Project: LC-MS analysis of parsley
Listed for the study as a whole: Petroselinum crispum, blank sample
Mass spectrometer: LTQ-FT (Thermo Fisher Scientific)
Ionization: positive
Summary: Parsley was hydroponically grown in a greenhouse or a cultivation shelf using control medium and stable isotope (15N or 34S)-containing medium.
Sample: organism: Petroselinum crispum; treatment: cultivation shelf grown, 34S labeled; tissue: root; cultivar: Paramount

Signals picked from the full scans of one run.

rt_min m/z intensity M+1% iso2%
9.34 265.015 1.6e5 - -
9.49 242.000 1.7e5 - -
10.00 423.955 2.6e5 4 51
10.03 265.016 6.0e5 21 24
10.03 242.000 3.6e5 4 22
10.95 382.761 1.8e5 - -
10.95 298.800 1.7e5 - -
10.99 466.723 1.4e5 - -
11.17 526.759 2.6e5 3 39
11.17 442.797 2.1e5 3 28
11.17 610.720 1.9e5 4 43
11.17 510.785 1.7e5 4 30
11.17 358.835 1.5e5 - -
11.17 694.683 1.4e5 12 55
11.17 274.874 1.2e5 - -
11.20 290.847 7.2e5 2 27
11.20 542.732 6.5e5 4 47
11.20 458.771 5.8e5 3 40
11.20 374.809 5.2e5 2 34
11.20 626.694 3.2e5 4 53
11.20 710.656 2.3e5 6 55
11.20 206.886 1.9e5 - -
11.34 380.775 3.1e5 - -
11.34 464.737 2.8e5 - -
11.34 189.160 2.1e5 5 -
11.34 342.819 1.8e5 - -
11.34 716.622 1.6e5 9 58
11.34 632.660 1.4e5 - -
11.34 594.704 1.2e5 - -
11.45 189.160 1.5e5 7 -
11.56 265.114 2.6e5 - -
11.56 379.111 1.4e5 - -
11.60 489.156 1.8e5 - -
11.66 503.171 1.7e5 18 -
11.66 393.126 1.4e5 11 -
11.70 665.222 3.6e5 20 5
11.76 147.076 1.8e5 5 -
11.80 293.145 1.9e6 7 1
11.80 585.282 3.6e5 36 -
11.84 877.418 1.4e5 28 -
12.03 651.243 2.7e5 20 5
12.06 491.207 1.8e5 17 3
12.13 504.154 2.3e5 17 3
12.13 666.206 1.6e5 21 7
12.16 492.191 4.1e5 17 2
12.16 490.175 2.9e5 15 6
12.20 330.139 2.1e5 10 2
12.29 365.165 6.0e5 9 2
12.33 183.086 4.0e5 4 1
12.40 652.227 1.4e6 21 3
12.43 525.202 4.5e5 15 2
12.43 507.192 2.6e5 13 2
12.47 649.218 4.5e5 19 -
12.50 685.238 1.1e6 25 -
12.50 522.202 8.8e5 17 2
12.50 325.113 7.5e5 - -
12.50 667.228 7.3e5 24 4
12.50 1047.299 4.7e5 30 10
12.50 1026.372 2.1e5 26 9
12.50 505.177 1.7e5 13 5
12.50 487.166 1.5e5 16 -
12.54 543.131 1.5e6 17 4
12.57 651.244 5.2e5 17 3
12.83 489.192 3.8e5 16 1
12.83 618.235 3.4e5 16 2
12.83 432.208 1.8e5 13 -
12.86 705.185 1.8e5 - -
12.89 276.119 6.4e5 7 1
12.92 286.092 1.1e6 10 1
12.96 649.218 2.0e6 24 4
12.96 360.150 1.4e6 - -
12.96 667.229 3.3e5 18 4
12.99 416.176 7.1e5 12 1
12.99 289.092 1.8e5 9 -
13.03 325.113 4.4e6 12 1
13.03 487.166 1.2e6 17 2
13.03 343.124 5.2e5 11 2
13.03 426.161 3.0e5 12 2
13.03 505.177 3.0e5 13 2
13.03 811.272 2.3e5 24 7
13.06 381.079 2.1e6 12 5
13.06 388.181 7.6e5 11 1
13.06 458.187 6.2e5 12 1
13.06 361.154 1.5e5 - -
13.10 490.177 2.6e5 11 1
13.10 342.140 2.1e5 8 -
13.13 504.193 2.3e5 11 -
13.13 363.069 1.7e5 8 4
13.17 525.122 2.3e5 13 4
13.17 702.266 2.2e5 15 -
13.20 723.195 2.9e5 - -
13.20 705.185 2.0e5 17 3
13.20 684.256 1.4e5 15 4
13.23 489.193 4.1e5 13 -
13.34 543.132 8.3e5 18 5
13.34 522.203 6.1e5 16 2
13.64 263.016 1.2e5 4 5
13.76 582.149 1.7e5 16 -
13.83 256.081 3.4e5 8 -
13.83 543.132 3.0e5 14 -
13.83 522.202 2.0e5 13 -
13.90 664.115 6.6e5 16 2
13.90 621.187 3.2e5 16 -
13.90 607.208 2.6e5 17 -
13.90 328.160 2.2e5 8 -
13.90 638.213 1.6e5 15 -
13.92 263.087 1.1e6 6 2
13.92 310.087 1.1e6 7 -
13.92 332.134 7.0e5 11 -
13.92 617.150 3.3e5 16 -
13.92 380.166 3.0e5 11 -
13.92 572.167 2.9e5 13 -
13.92 738.266 2.0e5 24 -
13.92 392.166 1.7e5 15 -
13.92 338.145 1.6e5 9 -
13.95 502.212 7.6e5 16 -
13.95 326.144 6.1e5 9 -
13.95 694.213 2.0e5 18 -
13.95 460.202 1.8e5 15 -
14.02 321.093 1.6e5 8 -
14.27 585.105 1.3e5 16 5
14.62 494.169 1.6e5 15 2
14.66 381.078 3.3e5 9 5
14.73 360.149 3.2e5 9 1
14.89 230.990 1.3e5 5 5
15.00 210.061 1.2e5 2 1
15.04 438.980 1.2e5 11 6
15.22 647.073 1.3e5 - -
17.36 259.092 1.2e5 8 1
17.60 470.186 1.4e5 - -
18.11 358.170 1.3e5 10 1
18.24 522.216 3.9e5 20 2
20.24 310.086 5.4e5 8 -
20.24 664.114 2.7e5 16 -
20.24 263.087 1.8e5 6 2
20.31 193.034 1.3e5 4 -
20.38 332.133 2.2e5 10 1
21.21 514.175 3.6e5 17 2
21.21 402.160 1.4e5 12 1
21.29 470.186 1.9e5 15 1
21.29 259.092 1.3e5 8 1
21.33 338.144 4.9e5 10 1
22.84 358.170 2.3e5 11 1
23.36 472.238 2.2e5 16 -
24.54 472.238 1.5e5 16 1
24.82 485.097 5.5e5 16 1
24.95 379.100 2.1e5 9 3
24.98 358.171 1.2e6 14 1
24.98 698.308 1.1e6 31 7
24.98 386.202 6.5e5 14 1
24.98 265.092 3.2e5 8 -
24.98 473.187 2.7e5 14 1
24.98 719.239 1.9e5 23 3
24.98 878.312 1.5e5 68 -
24.98 490.214 1.5e5 13 -
24.98 703.265 1.5e5 20 3
24.98 708.242 1.4e5 56 -
24.98 605.230 1.4e5 19 3
24.98 295.103 1.3e5 8 -
25.15 542.119 4.5e5 18 1
25.38 379.269 2.4e5 17 1
25.61 424.106 2.9e5 14 1
25.95 485.096 9.4e5 17 1
25.95 483.101 1.4e5 14 7
26.13 542.117 1.2e6 20 3
26.13 540.122 1.9e5 17 6
26.95 610.169 1.6e5 22 3
27.29 474.181 1.2e5 15 2
27.62 488.161 1.3e5 15 1
27.76 400.218 2.1e5 14 -
27.76 726.339 1.4e5 25 3
27.80 474.182 1.5e5 16 1
28.02 322.212 1.5e5 16 1
28.15 372.186 6.2e5 14 1
28.15 726.339 2.9e5 28 5
28.15 400.218 2.8e5 15 1
28.19 520.238 5.1e5 24 2
28.53 322.212 7.7e5 13 1
28.69 312.129 1.3e5 7 1
28.81 460.180 6.3e5 17 1
29.18 322.212 9.2e5 15 1
29.97 220.118 1.4e5 6 1
30.94 430.192 1.3e5 14 1
30.99 474.254 4.1e5 20 1
30.99 446.223 1.6e5 16 1
32.58 413.141 2.7e5 15 1
33.53 205.097 2.3e5 8 -
33.61 593.196 3.4e5 26 3
33.61 205.097 2.4e5 8 -
33.69 620.208 3.2e5 28 3
33.77 651.239 3.5e5 33 5
34.12 464.176 4.2e5 20 1
34.44 682.256 2.1e5 30 4
34.44 665.229 1.6e5 28 4
34.85 351.178 2.1e5 14 1
35.03 667.244 8.9e5 29 8
35.03 684.271 6.0e5 31 7
35.44 682.256 1.6e5 28 -
35.44 665.229 1.4e5 29 -
35.53 398.202 1.4e5 15 1
35.81 471.244 1.5e5 19 1
35.90 485.223 6.7e5 21 3
35.99 611.161 3.1e5 28 3
36.07 344.134 2.1e5 13 1
36.39 641.171 7.2e5 31 7
36.56 727.209 1.7e5 34 5
36.65 770.272 1.9e5 33 6
36.70 595.165 1.5e6 29 7
36.79 363.192 3.0e5 18 1
36.87 355.103 1.3e5 13 1
37.18 420.187 4.4e5 19 1
37.45 697.163 1.7e5 29 5
37.54 521.202 9.5e5 28 5
37.54 556.240 2.9e5 25 3
37.58 727.209 5.9e5 34 9
37.93 727.173 4.0e5 35 8
37.98 377.146 5.1e5 17 1
38.11 522.218 1.3e5 21 2
38.56 681.251 1.5e5 30 4
38.74 697.162 3.3e5 32 6
38.83 550.178 1.3e5 22 -
39.05 727.174 3.1e5 33 7
39.23 679.224 1.8e6 36 9
39.23 714.264 3.0e5 35 6
39.52 491.191 3.0e6 27 5
39.52 571.226 1.9e5 22 2
39.56 526.230 5.6e5 26 2
39.89 457.218 7.6e5 22 2
39.93 373.129 2.2e5 19 1
39.93 540.209 1.4e5 23 2
40.05 377.207 2.5e5 18 1
40.09 363.165 1.9e5 14 -
40.27 813.208 5.2e5 37 10
41.03 552.229 7.1e5 24 4
41.03 580.262 1.4e5 21 2
41.15 373.113 5.9e5 15 1
41.15 390.140 1.6e5 13 1
41.39 498.198 2.8e5 21 1
41.64 765.225 5.5e5 39 9
41.68 599.198 6.8e5 29 5
41.76 519.187 1.4e5 23 -
41.81 473.166 2.2e5 20 1
41.93 609.145 1.0e6 29 6
42.14 537.198 1.8e5 24 2
42.18 526.177 3.5e5 48 -
42.23 333.097 1.7e5 14 1
42.23 512.177 1.6e5 20 1
42.31 484.302 3.6e5 25 1
42.31 523.182 2.7e5 26 -
42.39 727.209 5.0e5 34 7
42.71 503.190 7.3e6 25 5
42.71 538.231 7.0e5 27 2
42.71 699.285 2.9e5 40 6
42.71 341.140 2.1e5 18 -
42.71 669.275 2.1e5 34 5
42.71 311.129 1.6e5 16 1
42.86 638.232 5.4e5 28 3
42.98 595.167 2.5e5 27 3
43.19 697.198 1.4e6 34 9
43.24 517.172 1.4e5 24 2
43.32 815.278 9.4e5 43 12
43.36 638.231 6.1e5 28 4
43.52 409.150 2.0e5 18 -
43.60 671.220 3.8e5 31 4
43.64 769.320 2.6e5 40 6
43.73 581.152 1.6e5 24 2
43.85 277.082 3.3e5 12 1
44.01 611.235 1.5e5 28 3
44.44 511.146 2.0e5 21 1
44.53 433.114 2.0e5 19 1
44.65 695.147 6.6e5 32 7
44.77 433.172 1.6e5 13 1
44.85 724.232 8.9e5 33 7
44.85 497.115 6.8e5 19 2
44.85 538.142 1.9e5 15 1
44.85 729.189 1.4e5 22 4
44.85 707.207 1.3e5 23 3
44.89 479.105 3.6e5 16 2
44.89 745.165 1.6e5 12 -
44.93 813.212 5.9e5 38 7
45.05 563.217 3.3e5 28 -
45.09 589.197 2.8e5 26 4
45.09 581.228 1.3e5 25 -
45.20 1132.330 2.4e5 - -
45.25 565.155 3.8e7 24 5
45.25 271.062 2.9e5 10 -
45.29 564.153 1.4e5 - -
45.32 1129.314 5.7e6 57 21
45.32 565.123 3.6e5 23 5
45.47 681.175 1.5e5 20 5
45.58 563.217 1.8e5 29 -
45.65 429.141 2.9e5 16 1
45.84 1159.327 1.4e5 43 8
45.88 595.166 4.9e6 29 7
45.92 1189.337 3.1e5 53 11
46.17 667.155 2.7e5 29 3
46.28 706.276 3.7e5 33 4
46.32 671.236 3.4e6 38 10
46.32 653.228 3.7e5 34 4
46.32 1283.422 1.9e5 40 6
46.32 623.217 1.5e5 25 3
46.36 595.166 6.9e6 30 7
46.36 1189.337 5.7e5 56 12
46.75 651.154 1.1e7 28 7
46.79 1301.328 1.9e5 61 7
46.86 543.174 3.1e5 22 2
47.01 555.225 2.0e5 26 2
47.01 459.152 1.2e5 12 -
47.08 653.225 2.4e5 31 4
47.12 549.177 1.1e6 32 5
47.12 567.189 2.1e5 27 2
47.16 433.113 2.3e6 23 3
47.24 737.233 5.2e5 38 5
47.24 900.384 4.1e5 46 8
47.32 769.323 7.5e5 42 9
47.32 681.171 2.0e5 22 3
47.56 1301.323 2.2e6 67 25
47.60 162.855 1.7e5 - -
47.64 217.171 1.3e5 - -
47.72 651.155 7.3e7 23 6
47.72 650.153 3.5e6 - -
47.72 217.169 3.5e6 - -
47.72 130.275 1.6e6 - -
47.72 216.946 1.5e6 - -
47.72 130.235 1.4e6 - -
47.72 217.280 1.3e6 - -
47.72 130.315 5.6e5 - -
47.72 325.829 3.6e5 6 -
47.72 130.155 3.3e5 - -
47.72 648.161 3.2e5 - -
47.72 162.855 2.9e5 - -
47.72 325.328 2.6e5 14 -
47.72 162.856 2.5e5 - -
47.72 260.431 2.3e5 - -
47.72 325.333 2.0e5 22 -
47.72 647.172 1.6e5 - -
47.72 325.840 1.6e5 11 -
47.72 655.189 1.5e5 - -
47.76 651.134 1.1e6 26 6
47.76 216.834 2.7e5 - -
47.76 130.355 2.7e5 - -
47.76 646.182 1.5e5 - -
47.76 217.503 1.3e5 - -
47.76 162.919 1.2e5 - -
47.79 651.112 6.7e5 21 6
47.79 271.062 1.3e5 12 -
47.85 649.154 5.4e5 - -
47.85 130.195 2.8e5 - -
47.85 434.212 2.2e5 58 -
47.85 325.835 2.0e5 22 -
47.85 434.659 1.9e5 - -
47.85 1297.333 1.8e5 - -
47.85 260.591 1.8e5 - -
47.85 130.355 1.7e5 - -
47.85 1305.346 1.7e5 71 14
47.85 260.470 1.5e5 - -
47.85 260.631 1.3e5 - -
47.85 1298.320 1.3e5 - -
47.85 216.835 1.2e5 - -
47.88 434.102 1.5e5 - -
47.95 1303.334 4.4e5 - -
48.17 1331.339 2.8e5 49 12
48.59 681.165 1.6e7 29 8
48.59 1361.348 5.1e5 64 14
48.66 859.328 2.3e5 32 5
48.78 679.303 3.1e5 35 3
48.78 693.208 2.5e5 32 3
48.92 733.113 2.7e5 24 3
48.92 542.192 1.6e5 46 -
48.98 526.177 2.5e6 48 -
48.98 525.181 4.0e5 50 -
48.98 1051.355 1.6e5 31 6
49.12 737.155 9.2e6 32 9
49.37 823.234 5.1e5 39 8
49.41 439.169 3.3e5 37 -
49.41 629.174 2.0e5 22 2
49.56 849.302 1.8e5 40 6
49.60 675.268 5.1e5 35 5
49.68 609.184 6.1e5 29 3
49.90 519.112 1.3e7 23 5
49.90 1037.232 3.5e5 49 9
49.90 669.223 3.1e5 31 5
49.97 767.173 1.5e5 - -
50.15 707.221 3.2e5 33 5
50.15 586.261 1.5e5 23 2
50.39 525.199 2.6e5 21 2
50.47 1023.284 2.0e5 44 7
50.47 550.130 1.3e5 9 -
50.51 875.317 1.3e6 49 -
50.51 801.193 1.2e5 25 4
50.54 367.140 1.9e5 9 -
50.62 688.263 4.3e5 33 -
50.69 774.287 5.0e5 74 -
50.73 439.169 3.3e6 43 -
50.73 438.172 5.7e5 38 -
50.73 877.329 5.3e5 28 2
50.73 696.312 3.0e5 27 2
50.73 430.165 1.3e5 32 -
50.76 885.332 2.4e5 88 -
50.80 549.126 5.5e5 - -
